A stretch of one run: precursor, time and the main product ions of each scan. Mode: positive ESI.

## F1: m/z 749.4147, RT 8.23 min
115.111, 144
117.090, 364
173.153, 683
214.154, 268
231.194, 340
233.174, 171
241.194, 135
243.172, 160
269.721, 427
270.216, 132
272.198, 132
291.209, 114
298.737, 298
327.758, 223
330.236, 132
348.294, 144
473.372, 111
485.345, 111
629.454, 295
630.455, 175
743.055, 208
749.406, 999

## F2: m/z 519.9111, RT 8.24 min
115.110, 153
117.091, 94
173.152, 430
214.155, 115
231.193, 188
233.173, 87
243.175, 112
269.717, 189
272.194, 74
289.237, 87
298.736, 111
301.218, 72
327.759, 91
330.235, 78
510.891, 999
511.391, 587
511.894, 251
512.392, 82
513.367, 408
513.870, 168
514.373, 100
519.905, 423

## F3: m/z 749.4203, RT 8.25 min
115.110, 534
117.091, 281
173.151, 999
174.157, 230
175.135, 344
231.192, 431
233.176, 362
243.178, 276
249.206, 253
269.718, 339
290.239, 218
298.739, 500
299.242, 189
301.219, 270
347.277, 356
356.786, 408
405.323, 293
629.458, 482
669.503, 207
743.047, 580
743.561, 517
744.075, 235

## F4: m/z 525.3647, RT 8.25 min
115.112, 171
117.088, 64
173.151, 423
214.152, 157
215.156, 82
231.195, 95
233.176, 78
243.178, 227
272.197, 161
272.696, 95
301.217, 173
330.740, 69
369.255, 69
513.369, 256
513.870, 393
514.370, 201
514.872, 137
521.880, 729
522.383, 999
522.884, 550
523.387, 133
525.361, 439

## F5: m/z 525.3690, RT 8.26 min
115.110, 152
116.112, 64
173.152, 292
174.155, 68
185.132, 95
214.151, 206
231.194, 110
243.175, 174
244.180, 63
272.194, 52
272.697, 59
301.212, 112
330.237, 48
369.255, 57
371.238, 53
513.371, 320
513.869, 441
514.371, 242
521.881, 566
522.383, 999
522.886, 549
523.387, 143

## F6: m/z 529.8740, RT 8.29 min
115.081, 112
115.111, 188
173.150, 232
175.127, 124
245.137, 108
246.129, 96
247.050, 124
251.165, 196
261.192, 100
280.183, 192
310.202, 192
338.225, 172
396.270, 120
397.260, 104
405.321, 128
473.463, 108
521.355, 408
521.857, 420
522.364, 156
524.906, 304
525.387, 128
529.870, 999

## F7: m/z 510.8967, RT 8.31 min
115.111, 443
117.090, 250
173.153, 999
174.154, 143
175.131, 122
214.153, 208
231.194, 427
233.174, 284
241.201, 67
243.175, 228
269.719, 275
270.219, 117
272.197, 91
289.235, 153
291.217, 73
298.739, 255
299.242, 67
328.259, 73
347.278, 192
405.320, 117
406.331, 68
510.890, 820

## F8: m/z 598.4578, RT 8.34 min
99.079, 86
111.046, 119
114.137, 86
146.110, 98
157.120, 143
206.135, 90
215.161, 139
233.002, 90
234.187, 102
261.189, 123
293.198, 94
320.235, 94
322.231, 98
452.325, 102
476.332, 86
524.353, 94
589.937, 131
590.436, 348
593.363, 102
595.908, 90
596.425, 225
598.453, 999

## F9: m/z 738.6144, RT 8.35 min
117.090, 134
145.121, 999
173.151, 180
215.169, 70
217.178, 180
218.185, 96
231.194, 81
233.176, 105
244.160, 73
289.238, 317
290.241, 73
296.906, 78
319.254, 70
361.291, 113
362.298, 105
433.354, 136
505.409, 81
506.408, 78
577.445, 81
721.588, 87
722.586, 163
738.606, 119

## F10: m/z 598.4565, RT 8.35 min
115.075, 78
157.120, 82
158.959, 100
174.161, 78
177.120, 103
217.180, 89
273.200, 153
275.215, 82
353.221, 78
371.243, 78
389.283, 78
505.333, 100
539.963, 89
555.588, 82
589.938, 364
590.354, 82
590.439, 464
590.953, 146
592.927, 146
596.398, 82
596.499, 128
598.454, 999

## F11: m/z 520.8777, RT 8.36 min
115.110, 264
117.088, 127
173.153, 483
175.131, 191
214.151, 144
231.192, 234
233.174, 206
243.175, 105
269.719, 202
272.192, 103
289.231, 95
298.738, 180
327.763, 153
347.279, 176
356.784, 95
510.891, 623
511.390, 376
511.888, 131
513.368, 999
513.871, 294
514.363, 95
520.872, 178

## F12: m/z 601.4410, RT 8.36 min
97.100, 104
145.968, 114
157.122, 179
160.142, 129
215.159, 194
233.165, 159
234.177, 104
235.171, 109
264.179, 114
270.721, 129
273.177, 109
297.832, 114
317.016, 114
584.398, 119
589.941, 353
590.443, 323
590.937, 159
592.928, 293
598.450, 999
598.867, 124
598.952, 567
599.462, 442

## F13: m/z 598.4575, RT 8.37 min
123.093, 59
157.126, 129
173.152, 59
204.084, 57
215.170, 57
271.205, 65
274.209, 62
305.199, 62
319.742, 72
320.192, 62
320.249, 59
320.755, 70
445.316, 67
589.932, 294
590.437, 206
590.939, 219
591.432, 98
592.423, 124
592.907, 165
596.419, 59
596.510, 72
598.452, 999

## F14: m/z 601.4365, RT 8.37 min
115.082, 130
119.018, 111
157.120, 589
218.176, 116
233.173, 183
262.200, 116
262.711, 145
302.233, 111
319.741, 183
357.771, 121
365.130, 116
367.261, 116
580.866, 111
589.951, 179
590.443, 241
590.945, 193
592.419, 299
592.921, 256
598.450, 661
598.956, 999
599.453, 502
601.431, 917

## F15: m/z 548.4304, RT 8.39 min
115.110, 218
117.091, 159
159.137, 106
173.152, 294
175.138, 109
272.201, 86
298.733, 132
301.213, 86
369.261, 93
413.883, 86
510.886, 202
510.935, 86
511.389, 89
517.992, 96
530.487, 86
539.913, 857
540.414, 533
540.912, 228
541.414, 122
542.391, 232
542.892, 215
548.425, 999

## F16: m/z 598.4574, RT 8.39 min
112.090, 97
157.118, 175
233.174, 113
235.167, 89
329.249, 109
329.292, 86
331.252, 82
351.753, 78
360.242, 97
387.791, 78
406.791, 86
440.108, 78
487.328, 97
503.671, 86
530.107, 105
589.943, 268
590.457, 140
590.943, 82
592.413, 128
595.920, 89
596.412, 86
598.451, 999

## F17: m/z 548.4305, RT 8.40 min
115.109, 100
173.152, 227
231.197, 144
241.194, 45
243.174, 60
269.718, 82
270.215, 39
289.237, 51
298.740, 81
299.245, 49
301.216, 53
327.756, 121
356.779, 39
463.366, 56
539.911, 599
540.414, 495
540.915, 158
541.416, 58
542.388, 185
542.890, 113
543.406, 58
548.425, 999

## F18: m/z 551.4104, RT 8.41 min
115.110, 108
117.091, 154
173.151, 232
214.152, 86
231.193, 84
234.174, 86
243.173, 96
269.717, 100
270.214, 102
298.745, 86
330.740, 88
385.792, 88
539.910, 522
540.414, 729
540.913, 194
542.389, 528
542.889, 250
543.397, 168
548.423, 549
548.927, 999
549.430, 292
551.403, 855

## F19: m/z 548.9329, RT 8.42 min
115.110, 205
117.089, 121
173.153, 253
175.131, 64
214.155, 64
231.194, 111
233.174, 82
241.200, 71
243.175, 83
269.717, 197
289.235, 75
298.740, 91
301.215, 81
327.760, 68
539.912, 999
540.413, 641
540.915, 320
541.411, 76
542.389, 280
542.890, 203
543.391, 100
548.925, 686

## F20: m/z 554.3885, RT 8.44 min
115.111, 91
117.091, 61
173.152, 194
185.134, 80
214.156, 133
231.195, 77
243.175, 193
272.197, 89
272.695, 101
273.195, 49
301.219, 89
371.240, 50
427.299, 50
542.388, 139
542.892, 371
543.391, 186
543.890, 121
550.901, 656
551.406, 999
551.906, 790
552.406, 172
554.382, 531

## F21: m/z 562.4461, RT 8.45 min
117.091, 76
145.102, 50
173.155, 85
173.175, 54
203.105, 44
231.196, 72
233.167, 87
251.162, 46
528.118, 50
540.414, 70
551.364, 57
553.924, 128
554.425, 218
554.927, 63
555.440, 94
558.888, 89
559.380, 89
559.888, 185
560.378, 59
560.651, 46
560.887, 83
562.442, 999

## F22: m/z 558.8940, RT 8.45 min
115.111, 87
161.006, 104
162.985, 96
171.068, 96
173.151, 137
233.167, 112
241.168, 100
251.165, 162
309.199, 92
338.218, 96
367.234, 96
397.255, 96
463.234, 92
513.126, 104
550.375, 266
550.886, 254
551.376, 216
551.873, 137
553.934, 229
554.448, 108
555.438, 92
558.889, 999

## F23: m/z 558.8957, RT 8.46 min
115.109, 384
173.155, 585
174.142, 242
192.170, 242
231.191, 474
232.191, 313
247.053, 212
251.159, 212
280.180, 252
289.243, 222
292.204, 242
298.742, 303
347.145, 283
514.252, 242
540.425, 273
550.380, 626
550.879, 999
551.383, 646
553.925, 838
554.430, 384
555.392, 333
555.885, 384

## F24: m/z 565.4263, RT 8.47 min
115.111, 217
116.118, 117
117.094, 109
173.149, 298
185.157, 109
231.197, 181
350.777, 109
354.353, 93
451.365, 93
539.905, 197
540.926, 165
553.926, 358
554.433, 189
554.925, 254
561.860, 185
562.373, 318
562.440, 870
562.528, 113
562.871, 125
562.942, 830
563.443, 588
565.418, 999

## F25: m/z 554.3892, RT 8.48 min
115.111, 83
117.090, 48
173.153, 150
174.155, 63
185.132, 42
214.155, 125
231.195, 86
243.174, 118
272.194, 80
272.697, 47
301.217, 74
301.722, 58
371.236, 41
542.390, 215
542.894, 264
543.393, 140
543.894, 46
550.903, 658
551.406, 999
551.905, 713
552.408, 244
554.384, 465

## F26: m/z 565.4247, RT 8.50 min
115.112, 70
141.109, 49
173.153, 157
231.194, 114
262.128, 47
269.721, 54
298.773, 50
302.216, 49
379.311, 50
539.906, 122
540.419, 81
553.925, 163
554.428, 202
554.927, 144
561.858, 149
562.370, 186
562.438, 559
562.870, 62
562.940, 875
563.444, 330
563.744, 52
565.423, 999

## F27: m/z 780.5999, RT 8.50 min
115.111, 140
117.091, 187
133.088, 123
166.127, 106
173.150, 225
233.165, 94
255.231, 85
283.261, 123
309.196, 89
349.250, 128
386.309, 85
487.321, 111
553.313, 85
553.875, 119
613.892, 85
670.483, 94
714.542, 94
764.734, 89
772.058, 85
777.636, 153
778.058, 153
780.598, 999

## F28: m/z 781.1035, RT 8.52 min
115.112, 877
117.091, 999
171.138, 469
173.154, 632
196.137, 510
231.194, 469
241.202, 490
243.142, 490
255.226, 979
291.213, 449
309.224, 490
338.224, 530
379.307, 449
423.325, 490
429.295, 449
633.959, 510
772.068, 652
773.069, 510
776.084, 571
777.537, 734
778.548, 530
778.675, 877

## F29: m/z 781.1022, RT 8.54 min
108.083, 53
115.112, 176
116.115, 49
117.091, 93
159.142, 49
173.152, 231
199.172, 49
231.195, 129
233.170, 91
249.203, 47
255.230, 49
311.315, 56
349.263, 49
427.309, 56
553.380, 82
598.468, 62
772.062, 51
772.109, 49
772.595, 65
773.080, 87
778.635, 53
781.095, 999

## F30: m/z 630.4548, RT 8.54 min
115.079, 126
157.120, 288
158.127, 131
206.146, 126
293.211, 156
429.281, 172
453.201, 126
553.372, 126
595.874, 136
618.959, 353
619.463, 177
619.958, 197
621.440, 267
621.928, 166
622.437, 162
627.299, 141
627.473, 807
627.772, 136
627.926, 126
627.975, 999
628.476, 863
630.452, 777

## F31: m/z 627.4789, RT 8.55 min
100.084, 45
116.093, 49
157.120, 86
159.130, 70
173.149, 54
215.160, 54
233.173, 97
235.164, 47
270.214, 47
319.741, 49
435.825, 63
599.967, 52
618.962, 214
619.455, 187
619.968, 65
621.432, 72
621.923, 84
624.799, 81
624.938, 97
625.122, 84
625.935, 54
627.474, 999

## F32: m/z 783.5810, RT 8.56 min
115.113, 207
117.089, 191
173.154, 151
174.154, 102
184.077, 52
185.136, 50
231.192, 70
233.176, 122
269.715, 52
270.214, 50
270.724, 52
273.190, 52
337.107, 52
772.083, 54
772.577, 54
773.071, 70
780.595, 937
780.761, 62
781.097, 999
781.596, 688
781.816, 54
783.575, 779

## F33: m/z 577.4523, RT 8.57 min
159.142, 84
173.152, 397
176.134, 90
203.179, 97
233.177, 115
234.171, 94
243.178, 94
250.205, 129
259.194, 84
261.194, 94
291.718, 90
299.257, 108
337.113, 132
338.104, 97
543.394, 94
568.928, 599
569.433, 369
569.940, 129
570.434, 153
571.407, 157
571.910, 198
577.446, 999

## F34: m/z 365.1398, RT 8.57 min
105.035, 799
129.986, 959
184.892, 759
210.086, 919
231.096, 759
239.879, 759
243.101, 919
363.213, 679
363.335, 999

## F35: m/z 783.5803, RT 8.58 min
115.074, 43
115.112, 111
117.089, 125
173.152, 195
175.130, 107
231.194, 123
232.200, 68
243.173, 59
269.717, 73
289.238, 46
351.257, 48
369.176, 45
772.574, 66
773.084, 71
779.977, 50
780.491, 52
780.594, 996
780.804, 50
781.095, 999
781.595, 851
781.921, 64
783.570, 692

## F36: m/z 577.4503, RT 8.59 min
115.110, 51
117.090, 61
173.151, 133
175.135, 48
214.157, 51
231.197, 68
233.176, 36
261.106, 28
269.713, 35
270.221, 29
291.213, 32
298.737, 55
299.247, 33
347.286, 31
414.827, 32
568.934, 289
569.433, 245
569.937, 91
571.409, 81
571.909, 36
572.417, 39
577.446, 999

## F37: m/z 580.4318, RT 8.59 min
115.110, 134
173.152, 218
174.158, 91
214.160, 81
231.194, 129
233.173, 94
269.722, 157
272.194, 122
298.736, 119
327.759, 89
542.390, 96
568.934, 320
569.435, 254
569.931, 287
570.423, 134
571.413, 170
572.412, 124
577.446, 854
577.944, 999
578.032, 104
578.449, 512
580.427, 948

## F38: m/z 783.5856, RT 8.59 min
115.110, 94
117.089, 101
173.152, 139
231.194, 82
233.173, 72
269.717, 54
327.761, 41
365.136, 51
582.404, 40
773.076, 46
775.045, 42
780.093, 41
780.589, 840
781.094, 999
781.596, 628

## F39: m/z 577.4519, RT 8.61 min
115.109, 90
117.090, 97
173.152, 182
175.131, 60
214.153, 37
231.191, 53
233.171, 57
243.175, 44
269.717, 65
270.218, 35
289.234, 29
298.738, 52
299.242, 45
327.759, 36
405.319, 24
568.933, 424
569.434, 346
569.937, 120
570.436, 62
571.411, 110
571.911, 66
577.446, 999

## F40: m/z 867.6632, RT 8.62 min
115.110, 107
117.090, 125
173.151, 195
175.132, 77
214.149, 77
231.197, 195
233.172, 176
283.267, 77
290.233, 77
293.224, 84
390.198, 81
408.291, 81
445.324, 81
463.963, 77
539.861, 81
583.436, 84
724.914, 88
737.511, 77
785.589, 84
797.677, 107
865.572, 81
867.655, 999

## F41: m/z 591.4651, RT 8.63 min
115.111, 128
117.091, 76
173.151, 125
251.159, 82
273.196, 76
298.731, 92
328.265, 76
347.263, 86
365.136, 110
370.801, 86
440.667, 73
569.437, 125
579.347, 73
580.394, 119
582.943, 257
583.444, 110
584.768, 82
588.413, 284
588.907, 153
589.399, 153
589.736, 73
591.461, 999

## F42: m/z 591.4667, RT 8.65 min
115.112, 65
173.153, 62
231.196, 23
233.176, 24
235.185, 25
269.724, 26
405.322, 26
568.933, 65
569.436, 35
579.394, 32
580.402, 36
581.034, 26
582.953, 85
583.452, 74
583.953, 29
584.951, 25
587.910, 25
588.414, 91
588.749, 26
588.914, 113
589.413, 29
591.464, 999

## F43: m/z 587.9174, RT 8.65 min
117.090, 62
173.152, 157
231.198, 89
233.176, 144
269.711, 70
280.177, 94
290.240, 99
366.286, 65
445.301, 57
472.870, 62
475.850, 57
568.935, 80
579.396, 268
579.897, 174
580.412, 199
582.947, 261
583.453, 137
583.490, 57
584.422, 109
585.453, 60
586.099, 62
587.912, 999

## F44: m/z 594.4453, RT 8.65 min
115.109, 73
173.152, 118
231.193, 59
232.202, 54
233.177, 50
311.209, 71
347.277, 90
569.439, 52
569.929, 71
582.948, 161
583.451, 284
583.951, 121
590.416, 62
590.892, 140
591.390, 73
591.462, 807
591.886, 57
591.964, 999
592.271, 55
592.396, 64
592.466, 468
594.441, 682

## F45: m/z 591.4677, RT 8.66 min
115.111, 91
117.089, 29
173.151, 51
231.197, 68
291.215, 28
311.202, 22
347.272, 21
569.437, 33
569.937, 32
571.401, 26
579.390, 38
579.896, 41
580.387, 28
582.947, 59
583.450, 73
583.952, 32
587.911, 123
588.412, 160
588.912, 123
589.415, 51
589.896, 32
591.462, 999

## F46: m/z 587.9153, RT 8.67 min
115.110, 63
117.088, 98
173.152, 165
175.133, 65
231.200, 69
233.172, 92
280.178, 100
289.242, 62
291.223, 71
338.224, 94
338.718, 71
407.301, 60
569.441, 60
579.399, 130
579.897, 114
580.413, 91
582.951, 214
583.452, 85
584.406, 116
584.901, 65
586.098, 76
587.912, 999

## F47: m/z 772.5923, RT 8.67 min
115.111, 344
117.092, 142
159.137, 177
173.152, 393
227.199, 156
231.195, 255
233.170, 213
243.173, 156
291.206, 96
298.730, 89
299.242, 142
327.760, 152
347.274, 202
369.269, 99
386.310, 149
405.319, 103
407.301, 106
503.373, 96
551.430, 96
658.986, 89
734.794, 92
772.582, 999

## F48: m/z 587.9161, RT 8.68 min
115.111, 84
117.092, 145
173.153, 187
231.193, 76
251.164, 95
280.181, 86
289.237, 74
309.197, 139
312.756, 80
568.928, 72
579.395, 307
579.903, 133
580.401, 82
580.898, 80
582.953, 240
583.450, 170
583.946, 76
584.401, 343
584.901, 76
585.422, 97
586.094, 101
587.911, 999

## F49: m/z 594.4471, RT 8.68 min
115.109, 79
117.091, 54
173.155, 64
175.129, 44
231.196, 50
232.195, 67
233.175, 45
568.926, 55
582.945, 60
583.452, 159
583.946, 90
590.888, 155
591.395, 111
591.463, 915
591.890, 43
591.965, 999
592.394, 49
592.466, 468
594.440, 570

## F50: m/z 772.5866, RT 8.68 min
115.110, 164
117.091, 164
173.151, 753
231.195, 284
233.170, 435
269.716, 301
270.219, 108
270.701, 108
291.217, 164
301.218, 112
336.770, 112
347.278, 159
348.288, 155
356.780, 306
357.278, 164
357.782, 125
359.252, 108
394.810, 181
562.414, 108
598.483, 108
656.487, 108
772.579, 999

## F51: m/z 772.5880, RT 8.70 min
115.110, 144
117.089, 205
173.152, 574
174.155, 129
175.131, 308
231.191, 380
233.172, 315
269.713, 118
289.233, 444
298.738, 304
327.755, 198
349.249, 114
365.791, 137
385.797, 103
405.318, 163
443.857, 103
453.351, 160
472.855, 156
583.431, 114
769.579, 122
770.077, 106
772.582, 999

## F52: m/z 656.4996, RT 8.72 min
99.080, 80
115.074, 152
133.086, 129
157.122, 235
308.245, 80
319.747, 84
337.118, 84
338.114, 84
340.931, 106
349.267, 118
502.409, 110
582.404, 247
582.901, 122
583.417, 80
583.882, 186
611.037, 80
616.885, 91
644.479, 95
647.977, 80
650.464, 84
653.967, 235
656.495, 999

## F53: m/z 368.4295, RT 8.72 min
97.965, 135
162.916, 168
184.888, 135
195.135, 135
201.166, 142
232.892, 155
243.936, 142
299.140, 129
366.137, 999

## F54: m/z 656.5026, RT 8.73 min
115.076, 71
117.087, 130
157.121, 153
173.157, 59
233.174, 56
234.177, 66
261.198, 61
337.270, 56
353.299, 56
378.277, 64
436.096, 59
516.921, 59
582.907, 125
621.422, 66
647.974, 56
648.490, 135
648.974, 92
650.465, 82
652.484, 56
654.466, 102
654.957, 69
656.496, 999

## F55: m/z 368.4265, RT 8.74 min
141.110, 51
247.245, 46
252.876, 46
306.144, 53
314.131, 46
337.891, 46
366.136, 355
368.423, 999

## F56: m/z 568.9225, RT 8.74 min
115.110, 498
117.090, 377
173.153, 999
174.154, 143
175.131, 232
185.135, 128
214.154, 126
231.192, 615
233.174, 531
241.200, 169
243.174, 150
251.185, 141
269.720, 418
272.196, 238
289.237, 225
291.216, 243
298.737, 412
299.239, 199
327.761, 217
328.264, 130
356.784, 202
463.358, 145

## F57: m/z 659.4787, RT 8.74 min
115.076, 124
137.102, 106
157.122, 150
215.162, 181
261.716, 110
266.985, 128
290.719, 115
293.719, 106
349.252, 106
365.807, 106
367.139, 115
495.268, 349
551.329, 128
552.336, 124
621.412, 110
648.470, 194
650.467, 155
656.492, 981
656.996, 597
657.504, 672
657.629, 110
659.475, 999

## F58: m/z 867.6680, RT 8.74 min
99.078, 99
108.083, 99
115.073, 95
115.109, 158
117.089, 375
157.119, 95
173.153, 999
174.153, 181
175.133, 176
231.196, 154
233.177, 294
253.161, 95
337.109, 113
347.284, 149
350.260, 104
371.240, 99
396.904, 113
503.354, 127
783.570, 136
805.497, 99
831.468, 99
865.669, 285

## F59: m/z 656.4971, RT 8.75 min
84.067, 42
117.089, 105
157.122, 98
158.123, 72
175.135, 77
193.141, 44
210.124, 42
217.077, 48
233.173, 63
269.714, 46
291.221, 50
329.238, 50
331.202, 41
463.094, 50
647.982, 217
648.483, 164
650.459, 66
653.964, 131
654.429, 50
654.470, 77
654.972, 63
656.493, 999

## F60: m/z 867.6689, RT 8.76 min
101.097, 65
115.111, 173
116.117, 63
117.089, 162
173.152, 139
175.130, 126
215.160, 53
217.186, 51
231.192, 55
233.170, 74
269.864, 59
298.738, 48
299.732, 51
315.199, 53
359.254, 53
405.319, 61
785.668, 63
786.066, 82
863.622, 59
864.648, 55
865.617, 57
867.656, 999

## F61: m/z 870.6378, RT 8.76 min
115.112, 320
117.119, 54
173.153, 291
174.152, 76
177.117, 57
185.136, 59
203.163, 66
214.152, 62
231.195, 168
233.175, 130
251.188, 66
289.234, 118
292.218, 64
298.735, 57
339.303, 62
686.443, 57
785.518, 64
786.062, 59
867.658, 914
868.161, 999
868.658, 450
870.638, 622

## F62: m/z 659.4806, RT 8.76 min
117.093, 100
141.164, 93
157.121, 158
215.163, 131
261.707, 108
273.208, 96
291.222, 131
291.718, 100
351.246, 93
380.256, 96
439.198, 93
495.265, 420
539.178, 112
551.336, 104
647.971, 170
648.480, 93
649.000, 135
656.498, 999
656.992, 509
657.435, 100
657.499, 309
659.477, 853

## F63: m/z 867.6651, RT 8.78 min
115.077, 44
115.112, 139
117.088, 82
173.153, 206
174.156, 48
231.196, 152
269.718, 46
279.223, 46
292.997, 44
315.740, 57
323.252, 48
338.107, 44
349.251, 61
425.783, 46
786.048, 65
856.512, 59
859.182, 48
863.123, 50
864.609, 50
864.817, 50
865.256, 48
867.658, 999

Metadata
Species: Homo sapiens
Mass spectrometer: maXis
Material: skin swab
Project: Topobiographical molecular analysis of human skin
